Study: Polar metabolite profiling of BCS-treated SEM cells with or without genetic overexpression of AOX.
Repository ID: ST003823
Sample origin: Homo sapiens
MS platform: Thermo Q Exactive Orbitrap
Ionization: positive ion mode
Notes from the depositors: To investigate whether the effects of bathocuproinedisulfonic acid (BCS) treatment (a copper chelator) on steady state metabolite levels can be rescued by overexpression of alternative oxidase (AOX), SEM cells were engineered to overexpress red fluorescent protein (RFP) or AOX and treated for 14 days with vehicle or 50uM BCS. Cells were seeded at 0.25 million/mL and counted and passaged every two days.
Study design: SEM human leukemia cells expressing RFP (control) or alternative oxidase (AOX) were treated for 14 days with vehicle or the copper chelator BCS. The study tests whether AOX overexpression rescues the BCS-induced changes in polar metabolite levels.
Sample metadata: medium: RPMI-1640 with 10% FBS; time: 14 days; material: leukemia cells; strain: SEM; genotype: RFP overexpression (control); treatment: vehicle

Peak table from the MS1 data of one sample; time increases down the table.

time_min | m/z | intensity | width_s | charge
4.66 | 245.094 | 8.0e4 | 34 | -
4.66 | 434.331 | 4.4e4 | 47 | -
4.68 | 281.098 | 3.6e5 | 18 | 1
4.68 | 218.138 | 2.2e5 | 23 | -
4.68 | 202.107 | 1.9e5 | 79 | -
4.68 | 353.020 | 5.3e4 | 16 | -
4.68 | 147.091 | 4.9e4 | 21 | -
4.68 | 175.082 | 4.7e4 | 19 | -
4.68 | 142.122 | 4.3e4 | 41 | -
4.71 | 89.996 | 3.1e5 | 40 | -
4.71 | 120.065 | 2.0e5 | 12 | -
4.71 | 198.087 | 1.0e5 | 45 | -
4.71 | 414.227 | 1.0e5 | 13 | -
4.73 | 398.008 | 5.7e4 | 94 | -
4.73 | 215.102 | 5.3e4 | 19 | -
4.76 | 406.012 | 5.2e4 | 26 | -
4.76 | 330.116 | 4.9e4 | 19 | -
4.78 | 201.086 | 1.3e5 | 38 | -
4.78 | 193.083 | 1.3e5 | 16 | -
4.78 | 187.144 | 7.4e4 | 9 | -
4.78 | 141.091 | 4.4e4 | 47 | -
4.80 | 289.090 | 1.6e5 | 10 | -
4.80 | 199.983 | 1.4e5 | 85 | -
4.80 | 393.285 | 1.4e5 | 6 | -
4.80 | 239.065 | 1.3e5 | 7 | -
4.80 | 232.153 | 9.4e4 | 9 | -
4.80 | 810.592 | 5.5e4 | 18 | -
4.80 | 818.921 | 5.2e4 | 13 | -
4.80 | 159.112 | 4.7e4 | 19 | -
4.80 | 270.102 | 4.5e4 | 28 | -
4.80 | 203.061 | 4.1e4 | 10 | -
4.80 | 400.253 | 4.1e4 | 15 | -
4.83 | 241.154 | 1.7e5 | 25 | -
4.83 | 414.232 | 8.8e4 | 22 | -
4.83 | 332.148 | 5.7e4 | 15 | -
4.83 | 537.165 | 4.2e4 | 19 | -
4.85 | 125.071 | 2.9e5 | 19 | -
4.85 | 413.783 | 1.3e5 | 63 | -
4.85 | 180.065 | 5.0e4 | 31 | -
4.85 | 413.909 | 5.0e4 | 7 | -
4.85 | 397.978 | 4.1e4 | 35 | -
4.85 | 222.148 | 4.0e4 | 21 | -
4.88 | 544.032 | 1.3e5 | 40 | -
4.88 | 150.000 | 8.5e4 | 48 | -
4.90 | 413.775 | 1.6e5 | 53 | -
4.90 | 207.158 | 5.6e4 | 56 | -
4.90 | 133.085 | 4.1e4 | 45 | -
4.93 | 83.060 | 1.9e5 | 4 | -
4.93 | 184.006 | 1.6e5 | 94 | -
4.93 | 124.087 | 9.2e4 | 16 | -
4.93 | 332.998 | 5.0e4 | 40 | -
4.93 | 320.044 | 4.7e4 | 32 | -
4.93 | 611.178 | 4.5e4 | 22 | -
4.93 | 758.210 | 4.4e4 | 37 | -
4.95 | 159.076 | 1.0e5 | 16 | -
4.95 | 414.097 | 6.2e4 | 12 | -
4.95 | 237.086 | 5.1e4 | 20 | -
4.95 | 108.044 | 4.3e4 | 42 | -
4.95 | 338.017 | 4.1e4 | 12 | -
4.97 | 114.055 | 4.2e4 | 13 | -
5.00 | 870.937 | 6.1e4 | 111 | -
5.00 | 168.091 | 5.6e4 | 19 | -
5.00 | 144.065 | 5.2e4 | 67 | -
5.00 | 760.950 | 4.6e4 | 16 | -
5.02 | 231.097 | 1.6e5 | 29 | -
5.02 | 199.116 | 1.0e5 | 20 | -
5.02 | 129.099 | 7.3e4 | 13 | -
5.02 | 114.072 | 6.6e4 | 22 | -
5.02 | 122.005 | 5.9e4 | 78 | -
5.02 | 229.154 | 5.4e4 | 20 | -
5.02 | 610.977 | 4.4e4 | 35 | -
5.05 | 83.060 | 1.9e5 | 7 | -
5.05 | 572.081 | 1.8e5 | 19 | -
5.05 | 124.085 | 1.4e5 | 15 | -
5.05 | 131.049 | 1.3e5 | 18 | -
5.05 | 414.983 | 1.1e5 | 15 | -
5.05 | 414.057 | 9.4e4 | 20 | -
5.05 | 355.004 | 6.7e4 | 28 | -
5.05 | 380.982 | 5.8e4 | 82 | -
5.05 | 290.122 | 4.3e4 | 15 | -
5.07 | 158.089 | 2.0e5 | 19 | -
5.07 | 118.065 | 1.3e5 | 23 | -
5.07 | 217.139 | 1.2e5 | 18 | -
5.07 | 103.054 | 1.1e5 | 19 | -
5.07 | 562.054 | 1.0e5 | 23 | -
5.07 | 178.117 | 1.0e5 | 20 | -
5.07 | 80.049 | 8.0e4 | 9 | -
5.07 | 98.077 | 6.2e4 | 22 | -
5.07 | 91.054 | 5.8e4 | 32 | -
5.07 | 93.070 | 5.2e4 | 16 | -
5.07 | 116.070 | 4.6e4 | 25 | -
5.07 | 787.593 | 4.1e4 | 13 | -
5.10 | 414.220 | 1.3e5 | 67 | -
5.10 | 414.065 | 9.2e4 | 15 | -
5.10 | 174.106 | 7.6e4 | 19 | -
5.10 | 403.002 | 5.9e4 | 41 | -
5.10 | 186.075 | 5.8e4 | 31 | -
5.10 | 152.107 | 5.6e4 | 29 | -
5.10 | 190.086 | 4.8e4 | 20 | -
5.10 | 144.174 | 4.7e4 | 32 | -
5.10 | 132.065 | 4.3e4 | 15 | -
5.12 | 111.081 | 3.8e5 | 28 | -
5.12 | 140.079 | 2.1e5 | 18 | -
5.12 | 207.112 | 4.7e4 | 15 | -
5.12 | 176.175 | 4.7e4 | 19 | -
5.12 | 155.056 | 4.3e4 | 19 | -
5.15 | 175.116 | 9.7e4 | 10 | -
5.15 | 164.143 | 6.8e4 | 69 | -
5.15 | 428.019 | 5.9e4 | 16 | -
5.15 | 157.086 | 5.5e4 | 10 | -
5.15 | 127.098 | 4.2e4 | 13 | -
5.17 | 176.105 | 1.7e5 | 15 | -
5.17 | 169.084 | 1.4e5 | 18 | -
5.17 | 250.999 | 6.2e4 | 107 | -
5.17 | 152.128 | 5.4e4 | 63 | -
5.17 | 128.107 | 5.4e4 | 51 | -
5.17 | 403.302 | 5.4e4 | 26 | -
5.17 | 151.111 | 5.1e4 | 34 | -
5.17 | 281.138 | 4.3e4 | 28 | -
5.17 | 151.060 | 4.1e4 | 15 | -
5.19 | 413.950 | 1.2e5 | 9 | -
5.19 | 149.063 | 8.0e4 | 15 | -
5.19 | 792.942 | 4.7e4 | 26 | -
5.19 | 327.076 | 4.2e4 | 10 | -
5.22 | 240.151 | 4.5e4 | 12 | -
5.24 | 202.071 | 2.4e5 | 16 | -
5.24 | 380.962 | 1.6e5 | 48 | -
5.24 | 200.175 | 6.3e4 | 12 | -
5.24 | 537.166 | 5.5e4 | 20 | -
5.27 | 185.091 | 4.1e5 | 25 | -
5.27 | 393.285 | 2.7e5 | 6 | -
5.27 | 239.065 | 1.4e5 | 12 | -
5.27 | 442.035 | 1.3e5 | 42 | -
5.27 | 388.251 | 1.0e5 | 6 | -
5.27 | 203.102 | 6.7e4 | 23 | -
5.27 | 760.951 | 6.0e4 | 38 | -
5.27 | 237.195 | 5.3e4 | 34 | -
5.27 | 290.268 | 4.5e4 | 20 | -
5.29 | 414.057 | 1.3e5 | 25 | -
5.29 | 413.941 | 9.2e4 | 23 | -
5.29 | 814.967 | 8.4e4 | 35 | -
5.29 | 581.006 | 8.2e4 | 76 | -
5.29 | 438.375 | 4.8e4 | 10 | -
5.29 | 103.750 | 4.5e4 | 61 | -
5.29 | 308.278 | 4.2e4 | 19 | -
5.34 | 123.080 | 1.6e5 | 15 | -
5.36 | 173.091 | 3.6e5 | 16 | -
5.36 | 210.123 | 2.1e5 | 16 | -
5.36 | 413.925 | 7.9e4 | 15 | -
5.36 | 129.065 | 5.4e4 | 41 | -
5.36 | 279.179 | 4.9e4 | 7 | -
5.39 | 89.996 | 4.3e5 | 13 | -
5.39 | 379.969 | 2.8e5 | 66 | -
5.39 | 813.968 | 2.5e5 | 69 | -
5.39 | 418.998 | 5.9e4 | 18 | -
5.41 | 413.958 | 2.1e5 | 60 | -
5.41 | 413.780 | 1.8e5 | 31 | -
5.41 | 413.950 | 1.7e5 | 9 | -
5.41 | 414.977 | 1.6e5 | 56 | -
5.41 | 116.143 | 4.8e4 | 31 | -
5.41 | 179.063 | 4.6e4 | 7 | -
5.44 | 86.096 | 3.2e5 | 6 | -
5.44 | 165.995 | 6.6e4 | 63 | -
5.44 | 103.750 | 5.0e4 | 12 | -
5.46 | 144.101 | 1.0e5 | 18 | -
5.46 | 382.014 | 4.6e4 | 18 | -
5.49 | 141.065 | 5.0e4 | 6 | -
5.51 | 406.013 | 6.3e4 | 50 | -
5.51 | 428.019 | 5.5e4 | 16 | -
5.54 | 418.006 | 2.4e5 | 67 | -
5.54 | 125.096 | 4.1e4 | 23 | -
5.56 | 127.061 | 6.4e5 | 6 | -
5.56 | 459.973 | 9.4e4 | 35 | -
5.56 | 128.045 | 8.6e4 | 19 | -
5.58 | 414.233 | 1.2e5 | 35 | -
5.58 | 192.086 | 9.9e4 | 37 | -
5.58 | 381.990 | 9.1e4 | 89 | -
5.58 | 610.977 | 5.6e4 | 26 | -
5.58 | 90.218 | 5.3e4 | 69 | -
5.58 | 354.012 | 4.9e4 | 18 | -
5.61 | 89.996 | 4.9e5 | 9 | -
5.61 | 103.500 | 2.2e5 | 80 | -
5.61 | 414.227 | 2.0e5 | 45 | -
5.61 | 90.108 | 1.4e5 | 66 | -
5.61 | 350.984 | 1.1e5 | 34 | -
5.61 | 362.971 | 7.7e4 | 29 | -
5.61 | 392.982 | 7.4e4 | 50 | -
5.63 | 417.995 | 2.6e5 | 37 | -
5.63 | 396.977 | 2.4e5 | 57 | -
5.63 | 89.995 | 1.8e5 | 53 | -
5.63 | 182.190 | 9.4e4 | 16 | -
5.63 | 132.106 | 9.0e4 | 7 | -
5.63 | 164.055 | 4.6e4 | 12 | -
5.66 | 414.040 | 3.8e5 | 67 | -
5.66 | 132.096 | 8.9e4 | 10 | -
5.68 | 138.115 | 5.4e5 | 12 | -
5.68 | 140.016 | 8.7e4 | 92 | -
5.68 | 211.096 | 4.5e4 | 25 | -
5.71 | 394.014 | 3.0e5 | 9 | -
5.71 | 403.002 | 2.5e5 | 7 | 1
5.71 | 198.087 | 1.4e5 | 12 | -
5.71 | 511.137 | 1.0e5 | 7 | -
5.73 | 309.125 | 4.5e5 | 7 | -
5.73 | 431.090 | 4.4e5 | 9 | 1
5.73 | 535.090 | 3.8e5 | 15 | -
5.73 | 438.058 | 2.8e5 | 10 | -
5.73 | 398.974 | 2.1e5 | 9 | -
5.73 | 345.085 | 1.8e5 | 6 | -
5.73 | 160.042 | 1.7e5 | 7 | -
5.73 | 275.087 | 1.6e5 | 13 | -
5.73 | 454.052 | 1.5e5 | 9 | -
5.73 | 171.076 | 9.2e4 | 15 | -
5.73 | 329.060 | 8.5e4 | 6 | -
5.73 | 91.054 | 7.5e4 | 32 | -
5.73 | 294.154 | 7.1e4 | 9 | -
5.73 | 188.091 | 5.6e4 | 9 | -
5.73 | 165.075 | 5.4e4 | 7 | -
5.73 | 332.998 | 5.0e4 | 38 | -
5.73 | 215.138 | 4.8e4 | 13 | -
5.73 | 328.108 | 4.2e4 | 15 | -
5.76 | 631.797 | 3.5e5 | 9 | -
5.76 | 350.001 | 2.3e5 | 97 | -
5.76 | 153.042 | 2.1e5 | 50 | -
5.76 | 382.999 | 1.9e5 | 75 | -
5.76 | 141.065 | 1.5e5 | 12 | -
5.76 | 217.117 | 1.5e5 | 24 | -
5.76 | 672.826 | 1.3e5 | 7 | -
5.76 | 745.866 | 1.3e5 | 9 | -
5.76 | 346.977 | 1.3e5 | 47 | -
5.76 | 569.170 | 8.0e4 | 26 | -
5.76 | 285.070 | 7.4e4 | 6 | -
5.76 | 302.988 | 7.1e4 | 53 | -
5.76 | 526.021 | 6.9e4 | 7 | -
5.76 | 320.998 | 6.7e4 | 56 | -
5.76 | 155.070 | 5.5e4 | 19 | -
5.76 | 304.065 | 4.9e4 | 7 | -
5.78 | 352.016 | 4.7e5 | 69 | 1
5.78 | 348.993 | 2.6e5 | 15 | -
5.78 | 271.037 | 2.5e5 | 12 | -
5.78 | 201.052 | 9.5e4 | 21 | -
5.78 | 199.107 | 7.4e4 | 24 | -
5.78 | 363.025 | 6.4e4 | 9 | -
5.78 | 73.064 | 5.3e4 | 28 | -
5.78 | 382.014 | 4.8e4 | 7 | -
5.78 | 76.075 | 4.8e4 | 18 | -
5.78 | 127.050 | 4.3e4 | 18 | -
5.78 | 214.032 | 4.1e4 | 15 | -
5.80 | 215.054 | 3.6e5 | 13 | 1
5.80 | 209.092 | 2.2e5 | 15 | -
5.80 | 173.055 | 1.7e5 | 27 | -
5.80 | 150.000 | 1.3e5 | 19 | -
5.80 | 353.004 | 1.3e5 | 81 | -
5.80 | 192.065 | 8.2e4 | 13 | -
5.80 | 313.174 | 7.1e4 | 59 | -
5.80 | 126.053 | 6.9e4 | 9 | -
5.80 | 227.138 | 6.6e4 | 43 | -
5.80 | 681.474 | 6.3e4 | 18 | -
5.80 | 227.102 | 4.6e4 | 16 | -
5.80 | 158.044 | 4.6e4 | 12 | -
5.80 | 461.205 | 4.1e4 | 13 | -
5.83 | 287.086 | 2.8e5 | 16 | 1
5.83 | 128.058 | 1.7e5 | 15 | -
5.83 | 173.164 | 1.1e5 | 19 | -
5.83 | 697.013 | 8.6e4 | 16 | -
5.83 | 289.136 | 7.7e4 | 24 | -
5.83 | 361.122 | 7.2e4 | 24 | -
5.83 | 124.021 | 6.1e4 | 44 | -
5.83 | 136.075 | 5.9e4 | 34 | -
5.83 | 274.139 | 5.2e4 | 21 | -
5.83 | 191.027 | 4.7e4 | 10 | -
5.83 | 294.226 | 4.6e4 | 16 | -
5.83 | 197.044 | 4.4e4 | 10 | -
5.85 | 266.087 | 4.3e5 | 22 | 1
5.85 | 663.449 | 1.7e5 | 56 | -
5.85 | 760.575 | 1.4e5 | 37 | -
5.85 | 732.997 | 1.4e5 | 21 | 1
5.85 | 163.071 | 7.4e4 | 38 | -
5.85 | 383.215 | 6.6e4 | 55 | -
5.85 | 123.013 | 6.3e4 | 22 | -
5.85 | 400.252 | 5.9e4 | 55 | -
5.85 | 98.984 | 4.7e4 | 26 | -
5.85 | 287.220 | 4.3e4 | 19 | -
5.88 | 284.098 | 2.1e5 | 18 | -
5.88 | 293.040 | 1.3e5 | 19 | -
5.88 | 404.979 | 1.3e5 | 25 | -
5.88 | 691.988 | 8.4e4 | 21 | -
5.88 | 90.547 | 8.0e4 | 21 | -
5.88 | 151.008 | 7.1e4 | 15 | -
5.88 | 312.113 | 6.2e4 | 65 | -
5.88 | 818.923 | 5.6e4 | 19 | -
5.88 | 94.065 | 4.9e4 | 26 | -
5.88 | 344.205 | 4.8e4 | 9 | -
5.88 | 216.195 | 4.2e4 | 10 | -
5.90 | 226.179 | 5.3e5 | 75 | 1
5.90 | 130.086 | 2.9e5 | 16 | -
5.90 | 214.180 | 9.1e4 | 73 | -
5.90 | 211.169 | 8.7e4 | 62 | -
5.90 | 240.142 | 8.3e4 | 73 | -
5.90 | 247.042 | 8.3e4 | 15 | -
5.90 | 118.079 | 8.2e4 | 19 | -
5.90 | 377.164 | 7.9e4 | 53 | -
5.90 | 338.017 | 7.7e4 | 44 | -
5.90 | 786.591 | 7.6e4 | 35 | -
5.90 | 459.068 | 7.1e4 | 34 | -
5.90 | 391.001 | 6.7e4 | 61 | -
5.90 | 830.898 | 6.7e4 | 37 | -
5.90 | 156.065 | 4.6e4 | 19 | -
5.90 | 531.406 | 4.3e4 | 15 | -
5.90 | 311.184 | 4.2e4 | 13 | -
5.93 | 148.060 | 5.0e5 | 34 | -
5.93 | 263.075 | 4.3e5 | 21 | 1
5.93 | 106.086 | 4.3e5 | 16 | -
5.93 | 244.190 | 3.5e5 | 65 | -
5.93 | 283.037 | 2.6e5 | 47 | -
5.93 | 130.061 | 2.4e5 | 24 | -
5.93 | 206.065 | 2.2e5 | 28 | -
5.93 | 118.081 | 2.1e5 | 15 | -
5.93 | 788.607 | 1.8e5 | 34 | 1
5.93 | 245.065 | 1.6e5 | 21 | -
5.93 | 189.050 | 1.4e5 | 13 | -
5.93 | 229.198 | 1.3e5 | 73 | -
5.93 | 207.061 | 1.0e5 | 15 | -
5.93 | 195.112 | 8.3e4 | 16 | -
5.93 | 209.153 | 8.3e4 | 64 | -
5.93 | 761.578 | 7.4e4 | 34 | -
5.93 | 189.039 | 7.0e4 | 21 | -
5.93 | 184.112 | 6.1e4 | 28 | -
5.93 | 169.085 | 6.0e4 | 103 | -
5.93 | 502.242 | 5.7e4 | 31 | -
5.93 | 118.050 | 5.3e4 | 19 | -
5.93 | 79.021 | 5.3e4 | 38 | -
5.93 | 248.169 | 5.3e4 | 9 | -
5.93 | 96.044 | 5.1e4 | 134 | -
5.93 | 230.174 | 4.8e4 | 84 | -
5.93 | 241.059 | 4.6e4 | 12 | -
5.93 | 113.071 | 4.5e4 | 27 | -
5.95 | 127.072 | 6.3e5 | 15 | -
5.95 | 630.043 | 2.6e5 | 46 | 1
5.95 | 280.135 | 2.5e5 | 82 | -
5.95 | 224.076 | 1.9e5 | 28 | -
5.95 | 132.096 | 1.7e5 | 28 | -
5.95 | 680.471 | 1.1e5 | 56 | -
5.95 | 150.026 | 1.0e5 | 207 | -
5.95 | 212.164 | 8.3e4 | 56 | -
5.95 | 178.158 | 7.7e4 | 38 | -
5.95 | 193.133 | 7.5e4 | 46 | -
5.95 | 198.148 | 7.4e4 | 56 | -
5.95 | 421.958 | 7.2e4 | 15 | -
5.95 | 175.089 | 6.8e4 | 58 | -
5.95 | 696.944 | 6.7e4 | 10 | -
5.95 | 103.955 | 6.6e4 | 55 | -
5.95 | 229.042 | 6.3e4 | 9 | -
5.95 | 172.169 | 4.7e4 | 15 | -
5.95 | 256.226 | 4.5e4 | 12 | -
5.95 | 101.115 | 4.5e4 | 9 | -
5.95 | 185.117 | 4.2e4 | 10 | -
5.98 | 216.133 | 1.4e5 | 16 | -
5.98 | 338.154 | 8.5e4 | 18 | -
5.98 | 276.194 | 6.4e4 | 40 | -
5.98 | 228.122 | 6.4e4 | 35 | -
5.98 | 118.095 | 6.1e4 | 10 | -
5.98 | 400.241 | 6.0e4 | 67 | -
5.98 | 270.115 | 5.5e4 | 18 | -
5.98 | 208.169 | 5.2e4 | 71 | -
5.98 | 203.055 | 5.2e4 | 18 | -
5.98 | 403.302 | 5.2e4 | 67 | -
5.98 | 482.403 | 5.2e4 | 22 | -
5.98 | 279.179 | 4.7e4 | 44 | -
5.98 | 343.294 | 4.7e4 | 12 | -
5.98 | 189.086 | 4.6e4 | 18 | -
5.98 | 169.122 | 4.2e4 | 50 | -
6.00 | 162.076 | 4.1e5 | 21 | -
6.00 | 204.086 | 1.9e5 | 59 | -
6.00 | 460.201 | 1.3e5 | 59 | -
6.00 | 131.081 | 9.7e4 | 34 | -
6.00 | 180.145 | 8.2e4 | 38 | -
6.00 | 310.109 | 8.1e4 | 50 | -
6.00 | 346.147 | 7.7e4 | 29 | -
6.00 | 517.419 | 6.7e4 | 15 | -
6.00 | 191.127 | 6.7e4 | 46 | -
6.00 | 147.091 | 6.6e4 | 27 | -
6.00 | 142.049 | 6.5e4 | 27 | -
6.00 | 123.040 | 6.0e4 | 46 | -
6.00 | 115.050 | 5.9e4 | 70 | -
6.00 | 354.334 | 5.2e4 | 59 | -
6.00 | 515.411 | 5.2e4 | 46 | -
6.00 | 165.113 | 5.1e4 | 60 | -
6.00 | 152.070 | 5.0e4 | 41 | -
6.00 | 213.148 | 4.8e4 | 15 | -
6.00 | 253.179 | 4.5e4 | 79 | -
6.00 | 388.252 | 4.4e4 | 25 | -
6.03 | 192.050 | 6.2e5 | 24 | -
6.03 | 176.139 | 5.3e5 | 18 | 1
6.03 | 231.097 | 3.7e5 | 27 | -
6.03 | 247.166 | 3.4e5 | 146 | -
6.03 | 146.980 | 3.1e5 | 104 | -
6.03 | 836.904 | 2.3e5 | 31 | 1
6.03 | 370.231 | 2.3e5 | 16 | -
6.03 | 516.036 | 1.7e5 | 25 | -
6.03 | 172.133 | 1.5e5 | 82 | -
